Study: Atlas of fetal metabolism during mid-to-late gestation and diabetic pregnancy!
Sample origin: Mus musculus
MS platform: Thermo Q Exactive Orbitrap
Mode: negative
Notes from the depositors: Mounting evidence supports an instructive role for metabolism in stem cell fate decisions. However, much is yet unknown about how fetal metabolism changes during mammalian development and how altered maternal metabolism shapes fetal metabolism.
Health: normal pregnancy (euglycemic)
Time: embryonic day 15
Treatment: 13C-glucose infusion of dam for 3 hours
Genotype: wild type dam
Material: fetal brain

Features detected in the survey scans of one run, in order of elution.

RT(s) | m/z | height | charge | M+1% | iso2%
1154 | 118.950 | 2.0e4 | - | - | -
1157 | 234.944 | 3.2e4 | - | - | -
1157 | 173.969 | 1.8e4 | - | - | -
1161 | 184.931 | 1.9e4 | - | - | -
1165 | 182.956 | 5.4e4 | - | - | -
1168 | 182.938 | 5.4e4 | - | - | -
1171 | 262.908 | 2.8e4 | - | - | -
1175 | 182.898 | 7.4e4 | - | - | -
1175 | 183.026 | 4.4e4 | - | - | -
1175 | 184.894 | 2.5e4 | - | - | -
1175 | 94.982 | 1.3e4 | - | - | -
1178 | 182.936 | 8.4e4 | - | - | -
1178 | 182.988 | 6.8e4 | - | - | -
1178 | 354.878 | 6.4e4 | 1 | 18 | -
1178 | 184.933 | 2.8e4 | - | - | -
1178 | 300.904 | 1.6e4 | - | - | -
1178 | 352.894 | 1.5e4 | - | - | -
1182 | 200.956 | 6.0e4 | - | - | -
1182 | 336.867 | 3.7e4 | - | - | -
1182 | 133.017 | 1.6e4 | - | - | -
1182 | 394.859 | 1.5e4 | - | - | -
1185 | 176.941 | 3.0e4 | - | - | -
1185 | 184.989 | 2.5e4 | - | - | -
1189 | 182.938 | 6.9e4 | - | - | -
1193 | 276.901 | 2.3e4 | - | - | -
1193 | 410.835 | 1.4e4 | - | - | -
1193 | 94.970 | 1.3e4 | - | - | -
1200 | 94.969 | 1.7e4 | - | - | -
1203 | 254.930 | 2.4e4 | - | - | -
1221 | 255.918 | 2.1e4 | - | - | -
1224 | 194.951 | 1.3e5 | - | - | -
1224 | 182.896 | 5.7e4 | - | - | -
1224 | 252.943 | 2.9e4 | - | - | -
1224 | 182.998 | 1.7e4 | - | - | -
1224 | 142.962 | 1.7e4 | - | - | -
1228 | 154.959 | 7.1e4 | - | - | -
1228 | 194.964 | 2.1e4 | - | - | -
1228 | 388.853 | 2.0e4 | - | - | -
1228 | 184.951 | 1.9e4 | - | - | -
1228 | 182.980 | 1.6e4 | - | - | -
1228 | 192.919 | 1.5e4 | - | - | -
1228 | 268.920 | 1.4e4 | - | - | -
1228 | 245.977 | 1.3e4 | - | - | -
1231 | 160.964 | 2.7e4 | - | - | -
1231 | 296.882 | 1.6e4 | - | - | -
1231 | 232.936 | 1.5e4 | - | - | -
1231 | 94.955 | 1.3e4 | - | - | -
1234 | 183.029 | 8.1e4 | - | - | -
1234 | 185.028 | 2.7e4 | - | - | -
1238 | 120.971 | 1.9e5 | - | - | -
1241 | 154.971 | 4.9e4 | - | - | -
1241 | 141.965 | 1.4e4 | - | - | -
1245 | 208.953 | 1.3e4 | - | - | -
1252 | 95.003 | 1.6e4 | - | - | -
1255 | 254.919 | 1.8e5 | - | - | -
1259 | 182.989 | 7.3e4 | - | - | -
1259 | 372.876 | 2.1e4 | - | - | -
1259 | 256.916 | 1.5e4 | - | - | -
1262 | 184.951 | 1.8e4 | - | - | -
1262 | 316.882 | 1.5e4 | - | - | -
1266 | 182.938 | 7.4e4 | - | - | -
1266 | 312.909 | 1.9e4 | - | - | -
1266 | 348.861 | 1.8e4 | - | - | -
1266 | 152.926 | 1.3e4 | - | - | -
1269 | 182.991 | 7.7e4 | - | - | -
1269 | 134.984 | 6.8e4 | - | - | -
1269 | 178.975 | 3.0e4 | - | - | -
1269 | 276.926 | 2.2e4 | - | - | -
1273 | 184.935 | 2.2e4 | - | - | -
1273 | 174.940 | 1.4e4 | - | - | -
1280 | 328.887 | 2.1e4 | - | - | -
1280 | 370.893 | 1.5e4 | - | - | -
1280 | 168.948 | 1.4e4 | - | - | -
1283 | 182.899 | 5.9e4 | - | - | -
1283 | 232.949 | 3.0e4 | - | - | -
1283 | 292.916 | 2.2e4 | - | - | -
1283 | 198.949 | 2.1e4 | - | - | -
1283 | 94.970 | 1.4e4 | - | - | -
1294 | 168.960 | 5.5e4 | - | - | -
1297 | 272.916 | 1.3e4 | - | - | -
1301 | 183.030 | 6.6e4 | - | - | -
1301 | 288.070 | 1.4e4 | - | - | -
1304 | 182.930 | 4.0e4 | - | - | -
1304 | 234.932 | 2.1e4 | - | - | -
1304 | 192.975 | 1.7e4 | - | - | -
1311 | 183.028 | 6.5e4 | - | - | -
1311 | 152.982 | 2.8e4 | - | - | -
1311 | 158.975 | 2.3e4 | - | - | -
1314 | 172.976 | 1.3e4 | - | - | -
1321 | 74.992 | 6.4e4 | - | - | -
1328 | 182.896 | 6.6e4 | - | - | -
1328 | 184.990 | 2.0e4 | - | - | -
1328 | 228.927 | 1.5e4 | - | - | -
1332 | 134.960 | 6.2e4 | - | - | -
1332 | 109.039 | 4.1e4 | - | - | -
1332 | 113.034 | 1.8e4 | - | - | -
1332 | 354.903 | 1.3e4 | - | - | -
1332 | 284.048 | 1.3e4 | - | - | -
1335 | 251.947 | 3.4e4 | - | - | -
1335 | 182.931 | 3.1e4 | - | - | -
